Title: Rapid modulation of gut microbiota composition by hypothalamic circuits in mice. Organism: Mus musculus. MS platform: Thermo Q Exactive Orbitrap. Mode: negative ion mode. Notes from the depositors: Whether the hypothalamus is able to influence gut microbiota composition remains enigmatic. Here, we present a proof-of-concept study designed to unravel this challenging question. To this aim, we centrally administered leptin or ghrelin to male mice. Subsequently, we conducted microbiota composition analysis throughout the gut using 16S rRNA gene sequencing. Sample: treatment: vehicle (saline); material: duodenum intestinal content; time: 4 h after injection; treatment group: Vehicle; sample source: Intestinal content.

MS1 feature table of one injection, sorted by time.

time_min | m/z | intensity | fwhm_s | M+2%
9.78 | 543.2773 | 6.2e4 | 20 | -
9.78 | 69.0094 | 4.6e4 | 74 | -
9.78 | 114.0208 | 4.1e4 | 71 | -
9.84 | 330.1671 | 6.9e5 | 20 | -
9.84 | 292.1300 | 3.7e5 | 13 | -
9.84 | 387.1884 | 3.6e5 | 16 | -
9.84 | 445.2305 | 3.1e5 | 13 | -
9.84 | 313.0532 | 2.0e5 | 13 | -
9.84 | 341.1830 | 1.9e5 | 29 | -
9.84 | 529.2970 | 1.6e5 | 20 | -
9.84 | 481.2067 | 6.0e4 | 29 | -
9.84 | 194.0829 | 4.3e4 | 29 | -
9.89 | 119.0362 | 7.4e5 | 13 | -
9.89 | 253.0960 | 7.3e5 | 20 | 25
9.89 | 71.0139 | 5.6e5 | 48 | -
9.89 | 113.0257 | 5.2e5 | 13 | -
9.89 | 101.0254 | 4.8e5 | 13 | -
9.89 | 143.0361 | 4.5e5 | 13 | -
9.89 | 87.0094 | 3.5e5 | 113 | -
9.89 | 428.2514 | 3.5e5 | 13 | -
9.89 | 280.1147 | 2.4e5 | 20 | -
9.89 | 131.0361 | 2.4e5 | 80 | -
9.89 | 418.1119 | 2.2e5 | 10 | -
9.89 | 149.0465 | 2.1e5 | 16 | -
9.89 | 279.0985 | 2.1e5 | 13 | -
9.89 | 370.1567 | 1.7e5 | 13 | -
9.89 | 605.2933 | 1.7e5 | 10 | -
9.89 | 502.2511 | 1.5e5 | 16 | -
9.89 | 112.9890 | 1.5e5 | 26 | -
9.89 | 377.1499 | 1.5e5 | 10 | -
9.89 | 545.2928 | 1.4e5 | 26 | -
9.89 | 405.1810 | 1.3e5 | 16 | -
9.89 | 276.1022 | 1.0e5 | 16 | -
9.89 | 85.0299 | 8.5e4 | 35 | -
9.89 | 237.0252 | 7.4e4 | 23 | -
9.89 | 82.9465 | 6.5e4 | 45 | -
9.89 | 122.9769 | 6.4e4 | 77 | -
9.89 | 117.0571 | 6.1e4 | 83 | -
9.89 | 63.9926 | 5.8e4 | 77 | -
9.89 | 244.9855 | 5.6e4 | 55 | -
9.89 | 490.2302 | 3.7e4 | 19 | -
9.94 | 332.1826 | 6.2e5 | 16 | -
9.94 | 358.1177 | 6.1e5 | 13 | -
9.94 | 702.3701 | 5.9e5 | 9 | -
9.94 | 324.1332 | 5.9e5 | 16 | 34
9.94 | 329.1831 | 4.2e5 | 23 | -
9.94 | 412.2202 | 4.2e5 | 16 | -
9.94 | 417.2352 | 2.9e5 | 19 | -
9.94 | 351.1535 | 2.4e5 | 13 | -
9.94 | 365.1594 | 2.2e5 | 16 | -
9.94 | 385.1376 | 2.0e5 | 9 | -
9.94 | 391.1655 | 1.6e5 | 16 | -
9.94 | 474.2568 | 1.6e5 | 16 | -
9.94 | 368.1596 | 1.5e5 | 19 | -
9.94 | 360.1151 | 1.5e5 | 22 | -
9.94 | 163.0411 | 1.1e5 | 23 | -
9.94 | 417.1988 | 1.0e5 | 9 | -
9.94 | 239.0774 | 7.2e4 | 54 | -
9.94 | 100.9345 | 4.1e4 | 42 | -
10.00 | 444.2461 | 5.3e5 | 16 | -
10.00 | 480.2225 | 4.5e5 | 13 | -
10.00 | 517.2410 | 3.2e5 | 13 | -
10.00 | 531.2767 | 1.2e5 | 25 | -
10.00 | 133.0105 | 1.1e5 | 23 | -
10.00 | 177.0414 | 9.7e4 | 71 | -
10.00 | 88.9886 | 7.3e4 | 84 | -
10.00 | 367.1569 | 6.3e4 | 36 | -
10.00 | 187.9360 | 4.4e4 | 41 | -
10.05 | 154.0466 | 4.9e5 | 13 | -
10.05 | 90.9811 | 3.9e5 | 54 | -
10.05 | 296.9815 | 1.7e5 | 22 | -
10.05 | 273.0199 | 1.6e5 | 61 | -
10.05 | 533.2360 | 1.2e5 | 19 | -
10.05 | 639.3488 | 9.0e4 | 13 | -
10.05 | 501.2674 | 6.4e4 | 48 | -
10.05 | 452.3018 | 5.0e4 | 26 | -
10.10 | 409.1860 | 5.2e5 | 16 | -
10.10 | 249.0914 | 5.1e5 | 10 | -
10.10 | 68.9958 | 4.8e5 | 38 | -
10.10 | 373.2094 | 4.6e5 | 22 | -
10.10 | 389.2042 | 3.4e5 | 16 | -
10.10 | 338.1488 | 2.9e5 | 16 | -
10.10 | 190.9293 | 2.3e5 | 58 | -
10.10 | 230.9986 | 1.5e5 | 68 | -
10.10 | 146.9397 | 1.1e5 | 32 | -
10.10 | 182.0467 | 8.8e4 | 16 | -
10.10 | 408.8806 | 8.2e4 | 16 | -
10.10 | 72.9932 | 6.6e4 | 90 | -
10.10 | 457.2413 | 6.1e4 | 19 | -
10.10 | 138.8613 | 5.6e4 | 74 | -
10.10 | 153.8698 | 4.0e4 | 19 | -
10.10 | 153.0315 | 3.6e4 | 61 | -
10.15 | 378.1632 | 6.6e5 | 13 | -
10.15 | 254.0153 | 6.4e5 | 61 | -
10.15 | 403.2200 | 4.2e5 | 13 | -
10.15 | 353.1413 | 4.0e5 | 10 | -
10.15 | 233.9302 | 3.7e5 | 38 | -
10.15 | 249.9422 | 3.1e5 | 38 | -
10.15 | 267.9525 | 3.1e5 | 35 | -
10.15 | 439.1966 | 3.0e5 | 16 | -
10.15 | 400.2203 | 2.7e5 | 16 | -
10.15 | 390.8702 | 2.1e5 | 29 | -
10.15 | 472.2409 | 2.0e5 | 19 | -
10.15 | 575.2476 | 1.8e5 | 10 | -
10.15 | 278.1143 | 1.7e5 | 13 | -
10.15 | 471.2569 | 1.4e5 | 16 | -
10.15 | 431.2148 | 1.0e5 | 22 | -
10.15 | 231.9432 | 1.0e5 | 29 | -
10.15 | 229.0062 | 8.9e4 | 45 | -
10.15 | 441.1936 | 8.9e4 | 10 | -
10.15 | 300.1563 | 8.8e4 | 16 | -
10.15 | 238.0206 | 8.5e4 | 64 | -
10.15 | 142.9451 | 6.3e4 | 48 | -
10.15 | 80.9649 | 5.6e4 | 25 | -
10.15 | 458.2247 | 4.6e4 | 13 | -
10.15 | 114.9911 | 4.5e4 | 38 | -
10.15 | 538.1961 | 4.3e4 | 32 | -
10.21 | 229.9374 | 6.4e5 | 41 | -
10.21 | 352.1509 | 5.9e5 | 13 | -
10.21 | 345.1781 | 3.7e5 | 19 | -
10.21 | 248.9219 | 3.1e5 | 32 | -
10.21 | 186.9346 | 2.4e5 | 38 | -
10.21 | 203.9372 | 1.7e5 | 74 | -
10.21 | 442.2306 | 1.7e5 | 19 | -
10.21 | 381.1541 | 1.6e5 | 16 | -
10.21 | 415.2198 | 1.5e5 | 16 | -
10.21 | 435.1898 | 1.4e5 | 45 | -
10.21 | 133.0104 | 1.3e5 | 61 | -
10.21 | 434.1717 | 1.2e5 | 16 | -
10.21 | 157.9322 | 1.2e5 | 45 | -
10.21 | 102.9578 | 8.5e4 | 38 | -
10.21 | 120.0711 | 8.3e4 | 80 | -
10.21 | 356.1052 | 7.0e4 | 19 | -
10.21 | 183.0052 | 6.9e4 | 61 | -
10.21 | 212.9992 | 4.2e4 | 16 | -
10.21 | 189.9407 | 3.5e4 | 32 | -
10.21 | 158.9401 | 3.0e4 | 29 | -
10.26 | 287.0519 | 6.7e5 | 10 | -
10.26 | 337.0441 | 6.5e5 | 10 | -
10.26 | 244.1303 | 4.1e5 | 16 | -
10.26 | 184.9934 | 3.8e5 | 13 | -
10.26 | 221.9032 | 3.6e5 | 32 | -
10.26 | 405.1450 | 3.2e5 | 13 | -
10.26 | 674.3388 | 1.2e5 | 10 | -
10.26 | 421.1755 | 1.2e5 | 19 | -
10.26 | 175.9427 | 1.0e5 | 45 | -
10.26 | 159.8798 | 8.9e4 | 13 | -
10.26 | 231.9199 | 8.7e4 | 45 | -
10.26 | 138.0208 | 7.9e4 | 135 | -
10.26 | 126.0210 | 4.9e4 | 90 | -
10.26 | 408.1742 | 3.7e4 | 22 | -
10.31 | 332.1251 | 7.3e5 | 13 | -
10.31 | 245.1143 | 6.2e5 | 13 | -
10.31 | 138.9718 | 1.8e5 | 13 | -
10.31 | 302.0728 | 9.8e4 | 51 | -
10.31 | 103.0048 | 8.0e4 | 74 | -
10.31 | 185.9482 | 6.8e4 | 64 | -
10.31 | 203.0834 | 4.6e4 | 32 | -
10.31 | 243.0625 | 3.1e4 | 22 | -
10.31 | 141.0206 | 2.8e4 | 25 | -
10.37 | 444.2100 | 6.5e5 | 10 | -
10.37 | 236.9713 | 4.3e5 | 19 | -
10.37 | 98.9499 | 4.2e5 | 26 | -
10.37 | 375.1886 | 4.0e5 | 16 | -
10.37 | 414.1011 | 4.0e5 | 13 | -
10.37 | 387.1885 | 3.1e5 | 22 | -
10.37 | 513.2671 | 3.1e5 | 22 | -
10.37 | 208.9352 | 2.8e5 | 25 | -
10.37 | 425.1807 | 2.6e5 | 25 | -
10.37 | 201.8027 | 2.2e5 | 13 | -
10.37 | 411.1654 | 2.0e5 | 13 | -
10.37 | 112.9890 | 1.8e5 | 22 | -
10.37 | 351.1526 | 1.8e5 | 13 | -
10.37 | 124.9562 | 1.8e5 | 22 | -
10.37 | 219.8459 | 1.7e5 | 16 | -
10.37 | 258.8188 | 1.6e5 | 25 | -
10.37 | 235.9264 | 1.5e5 | 29 | -
10.37 | 188.9427 | 1.5e5 | 41 | -
10.37 | 253.8267 | 1.4e5 | 13 | -
10.37 | 193.8161 | 1.4e5 | 19 | -
10.37 | 236.0051 | 1.3e5 | 32 | -
10.37 | 235.9538 | 1.3e5 | 25 | -
10.37 | 245.9473 | 1.2e5 | 35 | -
10.37 | 261.8128 | 9.7e4 | 25 | -
10.37 | 134.8959 | 9.5e4 | 19 | -
10.37 | 96.9610 | 9.4e4 | 48 | -
10.37 | 253.0959 | 8.6e4 | 19 | -
10.37 | 132.0314 | 4.5e4 | 38 | -
10.37 | 143.9530 | 4.4e4 | 32 | -
10.37 | 136.0528 | 3.8e4 | 26 | -
10.42 | 318.1670 | 7.5e5 | 13 | -
10.42 | 354.1437 | 3.9e5 | 13 | -
10.42 | 371.1936 | 2.2e5 | 16 | -
10.42 | 144.9245 | 1.3e5 | 19 | -
10.42 | 365.1601 | 1.2e5 | 16 | -
10.42 | 356.1409 | 1.2e5 | 16 | -
10.42 | 320.1286 | 7.5e4 | 22 | -
10.42 | 159.0674 | 7.2e4 | 41 | -
10.42 | 172.0264 | 5.6e4 | 32 | -
10.42 | 159.9731 | 4.2e4 | 32 | -
